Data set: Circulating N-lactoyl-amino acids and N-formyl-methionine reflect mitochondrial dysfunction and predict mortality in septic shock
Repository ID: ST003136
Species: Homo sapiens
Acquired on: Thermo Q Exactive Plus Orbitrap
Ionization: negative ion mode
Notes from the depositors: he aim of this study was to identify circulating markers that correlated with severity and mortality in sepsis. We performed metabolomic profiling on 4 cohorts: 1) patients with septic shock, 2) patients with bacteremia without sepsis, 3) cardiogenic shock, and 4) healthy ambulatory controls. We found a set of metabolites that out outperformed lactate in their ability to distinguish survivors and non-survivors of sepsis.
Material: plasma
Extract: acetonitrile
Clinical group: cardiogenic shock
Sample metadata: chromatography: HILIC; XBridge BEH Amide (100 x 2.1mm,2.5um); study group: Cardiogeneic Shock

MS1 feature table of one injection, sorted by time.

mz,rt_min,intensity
340.104,2.82,3.0e4
143.108,2.84,5.7e5
200.017,2.84,4.4e5
203.027,2.84,1.7e5
436.136,2.84,1.4e5
89.991,2.84,4.9e4
215.990,2.84,4.9e4
117.014,2.84,4.9e4
230.064,2.84,4.7e4
212.981,2.84,4.7e4
291.059,2.84,4.1e4
117.041,2.84,3.3e4
117.047,2.84,2.8e4
127.001,2.86,2.1e5
117.060,2.86,1.7e5
200.033,2.86,1.5e5
90.022,2.86,1.2e5
163.061,2.86,7.1e4
117.098,2.86,5.6e4
288.049,2.86,4.8e4
151.997,2.86,4.2e4
348.104,2.86,3.6e4
171.986,2.86,2.7e4
117.052,2.88,1.6e5
533.285,2.88,6.6e4
196.048,2.88,3.9e4
179.048,2.88,3.6e4
241.217,2.88,3.1e4
219.001,2.88,2.9e4
197.007,2.90,3.1e5
263.029,2.90,9.6e4
217.089,2.90,6.9e4
99.045,2.90,6.7e4
122.024,2.90,5.6e4
281.089,2.90,2.8e4
169.012,2.92,2.7e5
186.041,2.92,1.3e5
99.009,2.94,2.2e5
172.022,2.94,2.0e5
128.035,2.94,1.6e5
144.967,2.94,6.5e4
147.977,2.94,5.2e4
572.243,2.94,3.4e4
528.248,2.94,3.3e4
116.026,2.94,2.9e4
237.973,2.94,2.8e4
87.045,2.97,8.3e5
151.061,2.97,8.1e5
125.024,2.97,1.4e5
152.047,2.97,6.2e4
553.326,2.97,4.2e4
425.231,2.97,4.2e4
101.981,2.97,3.6e4
190.965,2.97,3.6e4
468.273,2.97,3.0e4
184.986,2.97,2.8e4
156.005,2.97,2.6e4
103.004,2.99,3.4e5
147.066,2.99,3.1e5
284.089,2.99,2.9e5
91.040,2.99,6.9e4
154.000,2.99,3.4e4
214.955,2.99,3.3e4
117.038,2.99,3.1e4
554.271,2.99,2.7e4
133.051,3.01,1.5e5
149.047,3.01,9.9e4
74.025,3.01,7.5e4
320.066,3.01,7.2e4
300.039,3.01,6.2e4
260.054,3.01,4.6e4
117.098,3.01,4.0e4
87.036,3.01,3.2e4
104.026,3.01,3.2e4
99.028,3.01,3.1e4
344.085,3.01,3.1e4
203.033,3.01,3.1e4
167.108,3.01,3.1e4
110.000,3.01,2.7e4
94.981,3.03,6.1e5
146.966,3.03,9.6e4
341.110,3.03,6.8e4
919.603,3.03,5.1e4
137.024,3.03,5.1e4
448.281,3.03,4.7e4
122.025,3.03,4.0e4
86.982,3.03,3.8e4
356.099,3.03,3.7e4
89.991,3.03,3.0e4
398.124,3.03,2.7e4
177.040,3.05,2.7e5
135.012,3.05,5.3e4
132.075,3.05,3.7e4
130.041,3.05,3.3e4
153.067,3.05,3.1e4
223.020,3.05,3.0e4
213.002,3.05,2.6e4
124.002,3.07,2.3e5
216.033,3.07,5.8e4
306.058,3.09,8.4e5
422.121,3.09,2.7e5
192.990,3.09,1.4e5
262.620,3.09,9.6e4
344.208,3.09,4.1e4
180.926,3.09,2.8e4
506.265,3.11,3.5e5
435.089,3.11,1.6e5
407.280,3.11,1.4e5
564.224,3.11,1.1e5
236.010,3.11,9.7e4
239.009,3.11,6.3e4
360.998,3.11,5.7e4
120.057,3.11,4.1e4
522.239,3.11,4.0e4
303.083,3.13,2.7e5
119.947,3.13,1.7e5
425.121,3.13,1.1e5
322.988,3.13,4.4e4
102.038,3.13,3.7e4
213.017,3.15,5.8e5
692.377,3.15,2.6e5
197.808,3.15,2.1e5
317.066,3.15,1.3e5
199.805,3.15,9.9e4
123.056,3.15,4.3e4
286.925,3.17,7.4e5
288.922,3.17,7.2e5
117.019,3.17,6.8e5
269.151,3.17,3.9e5
154.881,3.17,3.8e5
250.949,3.17,3.2e5
290.919,3.17,2.4e5
252.946,3.17,2.1e5
158.871,3.17,2.0e5
125.900,3.17,1.4e5
147.030,3.17,1.3e5
201.027,3.17,1.3e5
356.140,3.17,9.5e4
476.183,3.17,9.2e4
293.998,3.17,8.8e4
378.122,3.17,8.7e4
581.241,3.17,8.6e4
211.098,3.17,8.2e4
244.059,3.17,7.9e4
443.075,3.17,7.3e4
195.087,3.17,6.5e4
302.899,3.17,6.4e4
304.897,3.17,6.3e4
128.999,3.17,6.2e4
339.050,3.17,6.1e4
337.041,3.17,5.8e4
162.866,3.17,5.6e4
617.217,3.17,5.2e4
112.040,3.17,4.7e4
320.164,3.17,4.7e4
160.935,3.17,4.4e4
94.030,3.17,4.1e4
208.845,3.19,4.6e5
294.993,3.19,3.9e5
144.045,3.19,2.5e5
281.020,3.19,2.2e5
281.023,3.19,2.1e5
282.033,3.19,1.8e5
282.778,3.19,1.8e5
112.047,3.19,1.7e5
92.026,3.19,1.7e5
371.105,3.19,1.6e5
226.816,3.19,1.4e5
507.223,3.19,1.4e5
344.730,3.19,1.3e5
446.291,3.19,1.3e5
166.860,3.19,1.1e5
178.042,3.19,1.1e5
386.716,3.19,1.0e5
442.677,3.19,7.7e4
70.261,3.19,7.2e4
446.671,3.19,6.8e4
340.737,3.19,6.8e4
186.077,3.19,6.8e4
346.728,3.19,6.8e4
391.175,3.19,6.7e4
202.072,3.19,6.2e4
173.829,3.19,6.1e4
236.057,3.19,5.6e4
342.025,3.19,5.2e4
204.030,3.19,4.8e4
488.193,3.19,4.7e4
245.139,3.19,4.5e4
302.747,3.19,3.8e4
462.645,3.19,3.5e4
268.920,3.19,3.4e4
280.037,3.21,6.6e5
221.030,3.21,5.7e5
98.967,3.21,5.6e5
210.842,3.21,5.4e5
108.902,3.21,5.3e5
270.798,3.21,4.9e5
266.804,3.21,4.6e5
135.895,3.21,4.2e5
169.834,3.21,3.9e5
167.837,3.21,3.2e5
284.775,3.21,3.2e5
212.839,3.21,3.1e5
110.025,3.21,2.8e5
149.045,3.21,2.1e5
286.772,3.21,2.0e5
328.757,3.21,2.0e5
171.831,3.21,1.7e5
168.858,3.21,1.6e5
195.811,3.21,1.6e5
342.734,3.21,1.6e5
137.892,3.21,1.6e5
200.056,3.21,1.5e5
313.120,3.21,1.3e5
433.236,3.21,1.2e5
160.868,3.21,1.2e5
224.819,3.21,1.1e5
136.028,3.21,1.0e5
140.035,3.21,9.8e4
152.035,3.21,9.5e4
239.093,3.21,8.9e4
330.754,3.21,8.8e4
402.689,3.21,8.7e4
134.047,3.21,8.6e4
302.065,3.21,8.2e4
262.060,3.21,7.8e4
257.043,3.21,7.3e4
200.986,3.21,7.0e4
291.075,3.21,6.7e4
388.713,3.21,6.6e4
197.068,3.21,6.4e4
280.879,3.21,6.4e4
358.137,3.21,6.2e4
300.749,3.21,5.6e4
277.033,3.21,5.3e4
304.087,3.21,5.2e4
82.030,3.21,4.8e4
217.012,3.21,4.5e4
122.036,3.21,4.3e4
518.606,3.21,4.3e4
346.118,3.21,4.0e4
309.102,3.21,4.0e4
281.596,3.21,4.0e4
196.843,3.21,3.7e4
380.119,3.21,3.3e4
268.801,3.23,7.4e5
85.030,3.23,4.3e5
123.902,3.23,3.7e5
160.842,3.23,3.1e5
326.759,3.23,2.6e5
132.900,3.23,1.9e5
450.215,3.23,1.6e5
125.900,3.23,1.5e5
324.762,3.23,1.3e5
178.057,3.23,1.1e5
219.024,3.23,9.1e4
228.813,3.23,7.6e4
281.191,3.23,6.8e4
273.057,3.23,6.7e4
159.030,3.23,6.6e4
447.202,3.23,6.1e4
409.236,3.23,6.0e4
277.096,3.23,6.0e4
112.896,3.23,5.8e4
135.971,3.23,5.6e4
382.721,3.23,5.1e4
276.517,3.23,5.0e4
311.077,3.23,5.0e4
246.044,3.23,3.9e4
167.021,3.23,3.5e4
110.899,3.25,3.6e5
261.087,3.25,2.8e5
71.014,3.25,2.3e5
217.027,3.25,2.2e5
443.257,3.25,2.2e5
293.176,3.25,2.0e5
383.013,3.25,2.0e5
483.179,3.25,1.9e5
272.795,3.25,1.6e5
275.037,3.25,1.4e5
271.041,3.25,1.2e5
384.718,3.25,1.1e5
148.033,3.25,9.1e4
444.674,3.25,8.7e4
179.048,3.25,7.7e4
400.692,3.25,7.6e4
327.067,3.25,7.5e4
214.837,3.25,7.4e4
110.036,3.25,7.0e4
241.030,3.25,7.0e4
171.043,3.25,6.6e4
202.961,3.25,6.5e4
92.925,3.25,6.4e4
245.026,3.25,6.3e4
127.897,3.25,6.2e4
199.001,3.25,5.9e4
197.032,3.25,5.8e4
385.010,3.25,5.7e4
526.248,3.25,5.6e4
458.651,3.25,5.2e4
142.014,3.25,5.0e4
180.067,3.25,4.5e4
252.979,3.25,4.3e4
479.302,3.25,4.1e4
316.045,3.25,4.1e4
303.048,3.25,4.0e4
163.840,3.25,4.0e4
176.039,3.27,8.5e5
117.019,3.27,7.3e5
134.061,3.27,6.1e5
190.054,3.27,5.4e5
113.049,3.27,4.4e5
193.062,3.27,3.6e5
243.135,3.27,2.4e5
219.037,3.27,2.0e5
245.061,3.27,2.0e5
170.997,3.27,1.8e5
257.078,3.27,1.5e5
329.152,3.27,1.4e5
301.051,3.27,1.1e5
300.068,3.27,1.0e5
398.104,3.27,1.0e5
297.063,3.27,9.4e4
465.249,3.27,9.1e4
115.004,3.27,8.9e4
279.093,3.27,8.3e4
263.084,3.27,8.2e4
333.040,3.27,7.5e4
373.101,3.27,7.2e4
252.088,3.27,7.2e4
267.109,3.27,6.7e4
186.002,3.27,6.7e4
243.027,3.27,6.6e4
199.007,3.27,6.3e4
243.046,3.27,6.2e4
464.302,3.27,6.1e4
457.236,3.27,6.0e4
291.084,3.27,5.9e4
223.098,3.27,5.8e4
335.038,3.27,5.6e4
225.065,3.27,5.5e4
221.034,3.27,5.1e4
500.636,3.27,5.0e4
211.061,3.27,5.0e4
170.829,3.27,4.5e4
191.011,3.27,4.4e4
175.098,3.27,4.3e4
159.939,3.27,4.0e4
259.040,3.27,3.4e4
528.264,3.29,7.5e5
263.628,3.29,4.1e5
174.964,3.29,2.5e5
161.009,3.29,2.3e5
149.025,3.29,1.9e5
255.135,3.29,1.6e5
188.093,3.29,1.4e5
343.995,3.29,1.4e5
184.005,3.29,1.2e5
145.014,3.29,1.2e5
222.077,3.29,1.1e5
112.057,3.29,1.1e5
173.057,3.29,9.2e4
151.022,3.29,8.1e4
342.078,3.29,7.7e4
132.030,3.29,7.6e4
460.648,3.29,6.9e4
192.088,3.29,6.7e4
173.968,3.29,5.9e4
257.176,3.29,5.9e4
221.970,3.29,5.8e4
173.039,3.29,5.7e4
313.909,3.29,5.4e4
257.151,3.29,5.4e4
156.043,3.29,4.5e4
273.038,3.29,3.7e4
442.142,3.29,3.6e4
77.039,3.29,3.2e4
166.835,3.31,5.8e5
220.971,3.31,4.0e5
315.042,3.31,3.4e5
168.832,3.31,2.6e5
158.939,3.31,2.0e5
135.045,3.31,1.6e5
199.038,3.31,1.6e5
197.046,3.31,1.5e5
231.028,3.31,1.3e5
175.001,3.31,1.3e5
202.032,3.31,1.0e5
182.032,3.31,9.3e4
159.845,3.31,8.5e4
292.071,3.31,8.0e4
172.098,3.31,7.2e4
233.025,3.31,6.3e4
258.992,3.31,6.2e4
250.982,3.31,5.4e4
280.938,3.31,5.0e4
165.838,3.31,4.3e4
134.037,3.31,3.5e4
135.020,3.31,3.5e4
208.935,3.33,6.0e5
